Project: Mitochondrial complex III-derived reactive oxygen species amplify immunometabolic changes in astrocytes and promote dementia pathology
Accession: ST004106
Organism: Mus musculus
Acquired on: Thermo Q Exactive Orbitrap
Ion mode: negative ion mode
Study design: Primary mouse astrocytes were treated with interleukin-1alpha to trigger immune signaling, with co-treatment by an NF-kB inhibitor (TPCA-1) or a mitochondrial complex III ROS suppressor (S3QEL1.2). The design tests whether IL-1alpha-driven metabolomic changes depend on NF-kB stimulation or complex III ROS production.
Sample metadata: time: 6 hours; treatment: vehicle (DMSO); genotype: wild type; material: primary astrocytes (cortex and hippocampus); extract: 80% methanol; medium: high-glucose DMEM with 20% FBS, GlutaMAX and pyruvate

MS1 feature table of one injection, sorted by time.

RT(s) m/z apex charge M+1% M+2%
139 156.912 1.8e5 - - -
139 500.278 1.1e5 - - -
139 158.910 1.0e5 - - -
139 115.007 5.6e4 - - -
139 140.010 4.5e4 - - -
139 285.207 4.3e4 - - -
139 530.301 4.3e4 - - -
139 170.020 4.0e4 - - -
142 213.149 1.5e5 - - -
142 243.196 4.1e4 - - -
143 436.283 6.3e4 - - -
143 253.144 5.2e4 - - -
143 293.645 4.4e4 - - -
144 169.123 5.1e4 - - -
144 187.010 4.2e4 - - -
144 526.314 4.0e4 - - -
145 452.278 4.6e4 - - -
145 483.169 4.4e4 - - -
147 173.083 3.8e5 - - -
147 131.036 2.9e5 - - -
147 225.089 2.6e5 - - -
147 215.105 1.7e5 - - -
147 174.078 1.6e5 - - -
147 212.094 1.5e5 - - -
147 204.089 1.5e5 - - -
147 188.094 1.2e5 - - -
147 203.094 1.1e5 - - -
147 239.104 1.0e5 - - -
147 226.084 7.4e4 - - -
147 214.109 7.2e4 - - -
147 164.057 5.7e4 - - -
147 249.032 5.2e4 - - -
147 107.038 4.9e4 - - -
147 146.055 4.9e4 - - -
147 217.073 4.3e4 - - -
147 197.808 4.1e4 - - -
147 132.868 4.0e4 - - -
147 195.811 3.9e4 - - -
147 146.046 3.9e4 - - -
147 218.068 3.6e4 - - -
148 144.045 6.4e4 - - -
148 254.030 4.9e4 - - -
149 270.025 6.6e4 - - -
149 187.134 4.8e4 - - -
152 199.134 5.7e4 - - -
154 167.836 4.7e4 - - -
156 329.190 1.4e5 - - -
156 201.113 4.5e4 - - -
159 150.002 3.7e4 - - -
161 136.051 4.8e5 - - -
161 215.165 8.5e4 - - -
162 498.289 4.0e5 1 30 -
163 211.097 1.2e5 - - -
163 144.111 5.5e4 - - -
163 173.118 4.5e4 - - -
169 158.910 8.9e4 - - -
169 112.922 4.0e4 - - -
170 351.033 1.1e5 1 20 -
170 226.018 5.9e4 - - -
170 169.834 4.9e4 - - -
171 185.118 7.3e4 - - -
172 281.059 1.1e5 2 27 -
172 168.103 5.8e4 - - -
174 201.149 5.3e4 - - -
174 203.002 3.9e4 - - -
175 129.092 4.0e5 - - -
175 175.097 4.0e5 - - -
175 171.102 1.7e5 - - -
175 159.102 1.6e5 - - -
176 448.306 3.6e5 1 28 -
176 145.087 7.6e4 - - -
178 148.051 4.5e5 1 7 -
178 107.036 4.5e5 - - -
178 121.052 4.3e5 - - -
178 136.051 4.1e5 1 6 -
178 163.062 4.0e5 1 8 -
178 150.067 3.9e5 - - -
178 145.052 3.9e5 1 8 -
178 171.067 3.5e5 - - -
178 159.067 3.1e5 - - -
178 173.083 3.0e5 - - -
178 147.067 2.9e5 - - -
178 157.052 2.8e5 - - -
178 135.067 2.8e5 - - -
178 134.072 2.7e5 - - -
178 175.062 2.5e5 - - -
178 186.078 2.1e5 - - -
178 146.072 2.1e5 - - -
178 162.067 2.0e5 - - -
178 189.078 1.9e5 - - -
178 225.089 1.9e5 - - -
178 200.094 1.8e5 - - -
178 144.056 1.8e5 - - -
178 198.078 1.8e5 - - -
178 202.073 1.6e5 - - -
178 172.063 1.5e5 - - -
178 131.036 1.4e5 - - -
178 216.089 1.3e5 - - -
178 160.063 1.3e5 - - -
178 215.105 1.2e5 - - -
178 213.089 1.1e5 - - -
178 180.078 1.1e5 - - -
178 205.073 1.1e5 - - -
178 187.062 1.1e5 - - -
178 174.078 1.0e5 - - -
178 214.073 9.9e4 - - -
178 212.094 9.9e4 - - -
178 201.078 9.7e4 - - -
178 161.083 9.6e4 - - -
178 204.089 9.5e4 - - -
178 254.116 9.3e4 - - -
178 210.078 9.3e4 - - -
178 190.073 9.2e4 - - -
178 164.083 9.1e4 - - -
178 176.083 9.1e4 - - -
178 191.094 8.9e4 - - -
178 201.089 8.7e4 - - -
178 192.089 8.6e4 - - -
178 162.078 8.4e4 - - -
178 183.067 8.3e4 - - -
178 228.089 8.0e4 - - -
178 151.062 8.0e4 - - -
178 165.078 7.8e4 - - -
178 199.073 7.7e4 - - -
178 203.094 7.6e4 - - -
178 217.084 7.6e4 - - -
178 239.105 7.5e4 - - -
178 237.089 7.2e4 - - -
178 226.084 7.1e4 - - -
178 158.072 7.0e4 - - -
178 188.094 6.9e4 - - -
178 149.083 6.8e4 - - -
178 218.104 6.7e4 - - -
178 243.099 6.7e4 - - -
178 230.104 6.6e4 - - -
178 168.078 6.4e4 - - -
178 174.067 6.3e4 - - -
178 148.063 6.2e4 - - -
178 156.057 6.2e4 - - -
178 240.100 5.9e4 - - -
178 211.073 5.7e4 - - -
178 255.100 5.7e4 - - -
178 241.084 5.7e4 - - -
178 227.105 5.6e4 - - -
178 178.073 5.5e4 - - -
178 214.110 5.5e4 - - -
178 229.084 5.5e4 - - -
178 257.115 5.3e4 - - -
178 215.093 5.3e4 - - -
178 224.094 5.3e4 - - -
178 219.088 5.3e4 - - -
178 228.160 5.2e4 - - -
178 152.083 5.0e4 - - -
178 207.088 4.7e4 - - -
178 223.073 4.6e4 - - -
178 251.105 4.5e4 - - -
178 220.084 4.4e4 - - -
178 258.099 4.4e4 - - -
178 269.115 4.3e4 - - -
178 187.073 4.3e4 - - -
178 234.099 4.2e4 - - -
178 278.116 4.1e4 - - -
178 252.100 3.9e4 - - -
178 253.120 3.9e4 - - -
178 217.073 3.8e4 - - -
178 246.099 3.7e4 - - -
178 164.057 3.7e4 - - -
178 218.068 3.6e4 - - -
179 231.099 5.2e4 - - -
179 242.104 5.0e4 - - -
179 266.116 4.5e4 - - -
179 240.089 3.8e4 - - -
179 176.057 3.6e4 - - -
180 159.015 4.6e4 - - -
183 112.980 6.1e4 - - -
187 112.981 1.2e5 - - -
187 211.010 4.5e4 - - -
188 172.991 2.0e5 - - -
188 182.045 2.0e5 1 10 -
188 174.986 8.3e4 - - -
188 152.978 4.0e4 - - -
188 100.985 4.0e4 - - -
189 226.978 1.4e5 - - -
189 248.960 7.4e4 - - -
190 194.988 1.2e5 - - -
192 197.963 1.5e5 - - -
192 112.989 1.2e5 - - -
192 112.982 1.1e5 - - -
192 170.944 8.1e4 - - -
192 112.991 5.9e4 - - -
195 165.979 6.5e4 - - -
198 163.040 2.4e5 1 11 -
199 232.975 1.1e5 - - -
199 78.986 5.7e4 - - -
203 119.947 1.2e5 - - -
203 121.944 4.6e4 - - -
204 116.907 8.5e4 - - -
204 118.904 8.1e4 - - -
206 160.897 4.0e4 - - -
206 162.894 3.6e4 - - -
